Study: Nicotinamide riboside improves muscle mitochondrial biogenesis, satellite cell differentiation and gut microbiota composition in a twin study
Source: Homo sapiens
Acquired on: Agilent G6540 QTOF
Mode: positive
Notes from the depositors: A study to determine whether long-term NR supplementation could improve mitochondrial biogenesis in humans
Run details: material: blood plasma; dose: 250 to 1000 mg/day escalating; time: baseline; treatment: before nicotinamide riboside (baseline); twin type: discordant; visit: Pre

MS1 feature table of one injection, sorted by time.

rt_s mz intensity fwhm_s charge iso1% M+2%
569 128.081 5.4e2 2 - - -
570 437.345 1.0e3 19 - - -
570 350.323 6.6e2 10 - - -
570 708.514 4.3e2 6 - - -
571 141.959 1.9e3 18 - - -
571 413.268 5.0e2 9 - - -
571 111.055 4.6e2 9 - - -
572 435.322 1.0e3 82 - - -
572 322.284 4.9e2 6 - - -
572 266.222 4.4e2 13 - - -
572 237.170 4.1e2 8 - - -
572 380.338 3.8e2 3 - - -
572 325.201 3.8e2 9 - - -
573 239.081 4.6e2 15 - - -
573 195.185 5.0e2 24 - - -
574 227.175 5.7e2 11 - - -
574 182.985 1.8e3 91 - - -
574 565.565 5.7e2 37 - - -
574 251.185 5.6e2 9 - - -
575 452.394 5.9e2 46 - - -
576 276.195 8.3e2 9 - - -
576 218.985 4.1e2 6 - - -
577 143.118 4.9e2 7 - - -
577 203.061 4.7e2 4 - - -
577 137.070 4.5e2 33 - - -
577 145.985 4.3e2 27 - - -
577 322.285 6.7e2 8 - - -
577 237.231 4.2e2 7 - - -
577 129.102 4.0e2 10 - - -
579 350.327 5.9e2 34 - - -
579 226.160 5.2e2 9 - - -
579 151.035 4.2e2 9 - - -
579 565.567 4.0e2 16 - - -
579 133.075 3.9e2 8 - - -
579 276.198 1.1e3 7 - - -
579 212.144 5.9e2 5 - - -
579 251.183 4.4e2 6 - - -
580 142.096 7.6e2 4 - - -
580 157.170 5.1e2 8 - - -
580 157.133 4.9e2 13 - - -
580 380.338 3.9e2 4 - - -
581 148.112 4.4e2 4 - - -
581 239.149 4.3e2 17 - - -
582 358.370 6.8e2 3 - - -
582 226.180 5.4e2 11 - - -
582 288.290 1.2e3 42 - - -
583 203.064 5.7e2 12 - - -
583 145.984 5.3e2 12 - - -
583 546.490 5.1e2 4 - - -
584 408.365 4.5e2 6 - - -
585 227.175 6.8e2 30 - - -
585 103.050 5.5e2 17 - - -
587 243.287 4.6e2 6 - - -
587 226.158 4.3e2 15 - - -
587 419.311 3.8e2 9 - - -
588 364.339 4.5e2 4 - - -
588 526.430 9.9e2 8 - - -
588 325.202 6.8e2 6 - - -
589 199.131 1.0e3 9 - - -
590 384.402 7.0e2 15 - - -
591 123.085 1.1e3 7 - - -
591 212.147 7.5e2 9 - - -
591 218.983 4.3e2 15 - - -
592 336.323 6.8e2 15 - - -
592 279.161 5.7e2 7 - - -
592 272.232 4.9e2 4 - - -
592 111.055 4.3e2 8 - - -
592 148.111 4.0e2 5 - - -
593 149.023 1.0e3 15 - - -
595 136.112 9.2e2 6 - - -
595 239.081 5.4e2 10 - - -
595 395.355 3.9e2 11 - - -
595 422.325 5.1e2 13 - - -
596 84.959 5.7e2 10 - - -
596 512.416 4.7e2 21 - - -
596 135.044 4.3e2 6 - - -
596 123.055 3.8e2 12 - - -
596 419.316 4.5e2 9 - - -
596 214.252 4.3e2 6 - - -
597 174.954 5.0e2 10 - - -
597 322.288 3.9e2 10 - - -
598 131.929 4.8e2 10 - - -
598 408.366 4.9e2 12 - - -
598 229.199 3.9e2 4 - - -
598 90.935 3.8e2 8 - - -
599 239.150 7.2e2 3 - - -
599 178.123 4.2e2 5 - - -
600 225.132 7.7e2 13 - - -
600 145.075 5.5e2 6 - - -
600 182.137 4.6e2 9 - - -
600 372.346 4.0e2 4 - - -
601 195.185 6.1e2 16 - - -
602 244.190 7.7e2 15 - - -
602 369.383 6.9e2 21 - - -
602 273.255 3.8e2 7 - - -
602 380.338 4.1e2 15 - - -
604 340.352 4.5e2 9 - - -
604 325.201 3.9e2 18 - - -
604 239.150 6.2e2 7 - - -
604 428.339 4.8e2 14 - - -
604 540.450 4.8e2 7 - - -
604 600.470 4.8e2 10 - - -
604 193.972 4.1e2 4 - - -
605 439.379 4.0e2 3 - - -
606 281.195 4.7e2 15 - - -
606 142.097 7.5e2 10 - - -
606 229.198 5.2e2 5 - - -
606 169.132 4.7e2 3 - - -
607 350.323 7.3e2 5 - - -
607 358.367 6.3e2 7 - - -
607 393.292 5.1e2 5 - - -
607 255.945 4.5e2 4 - - -
607 124.039 3.8e2 10 - - -
607 199.132 5.6e2 6 - - -
607 84.960 4.2e2 9 - - -
608 225.132 6.2e2 4 - - -
609 364.339 4.6e2 21 - - -
609 143.117 4.3e2 6 - - -
609 312.362 1.2e3 74 - - -
609 556.443 4.7e2 5 - - -
609 112.041 4.7e2 9 - - -
610 150.113 5.4e2 20 - - -
610 123.087 4.7e2 6 - - -
610 419.317 4.7e2 9 - - -
611 145.985 4.8e2 32 - - -
611 115.086 4.0e2 20 - - -
611 422.333 3.9e2 4 - - -
612 394.165 9.7e2 42 - - -
612 199.140 4.6e2 5 - - -
613 166.122 4.8e2 11 - - -
613 179.127 6.3e2 4 - - -
614 123.085 7.6e2 13 - - -
614 316.321 5.1e2 10 - - -
614 234.999 4.8e2 14 - - -
615 281.195 6.1e2 5 - - -
615 512.418 6.0e2 10 - - -
615 614.483 4.3e2 16 - - -
615 540.445 4.2e2 14 - - -
615 243.286 4.2e2 24 - - -
615 150.126 4.1e2 7 - - -
615 422.325 3.9e2 4 - - -
616 222.113 1.1e3 21 - - -
618 199.130 5.8e2 5 - - -
619 104.070 7.3e2 7 - - -
619 165.112 6.3e2 23 - - -
619 227.173 5.4e2 6 - - -
619 340.350 4.5e2 20 - - -
619 148.111 4.4e2 7 - - -
619 123.055 4.2e2 20 - - -
619 125.071 3.9e2 5 - - -
620 112.039 4.6e2 13 - - -
621 109.076 1.4e3 6 - - -
621 225.132 9.4e2 15 - - -
621 256.174 6.2e2 10 - - -
621 229.199 5.7e2 18 - - -
621 114.092 4.5e2 14 - - -
621 468.385 4.0e2 10 - - -
621 380.337 3.8e2 4 - - -
621 383.399 2.0e3 127 - - -
621 64.015 8.6e2 5 - - -
622 212.144 4.9e2 6 - - -
623 203.064 5.4e2 6 - - -
623 226.159 4.5e2 7 - - -
623 312.238 4.1e2 7 - - -
623 312.360 6.7e2 6 - - -
624 227.177 6.5e2 5 - - -
624 393.290 4.5e2 29 - - -
624 199.129 6.3e2 7 - - -
624 358.368 5.0e2 13 - - -
625 239.081 5.4e2 10 - - -
626 196.153 5.7e2 5 - - -
626 424.364 5.0e2 11 - - -
626 419.316 5.8e2 6 - - -
627 322.287 4.4e2 16 - - -
628 208.135 7.6e2 14 - - -
628 152.117 1.4e3 4 - - -
629 218.983 4.4e2 3 - - -
630 129.103 7.5e2 13 - - -
630 384.402 6.8e2 29 - - -
631 226.162 5.7e2 9 - - -
631 227.168 5.1e2 7 - - -
631 298.222 4.5e2 20 - - -
631 123.083 7.3e2 7 - - -
631 112.039 7.1e2 13 - - -
631 150.112 5.5e2 7 - - -
632 309.227 1.3e3 16 - - -
632 325.203 4.4e2 10 - - -
632 295.212 1.3e3 22 - - -
632 276.194 5.4e2 10 - - -
632 214.253 5.2e2 6 - - -
632 256.176 4.8e2 15 - - -
632 182.139 4.1e2 9 - - -
633 135.043 4.1e2 4 - - -
633 169.097 3.9e2 8 - - -
634 168.123 1.2e3 6 - - -
634 174.953 4.9e2 4 - - -
634 137.071 4.4e2 17 - - -
635 237.170 1.6e3 28 - - -
635 212.148 6.5e2 7 - - -
635 326.252 5.2e2 9 - - -
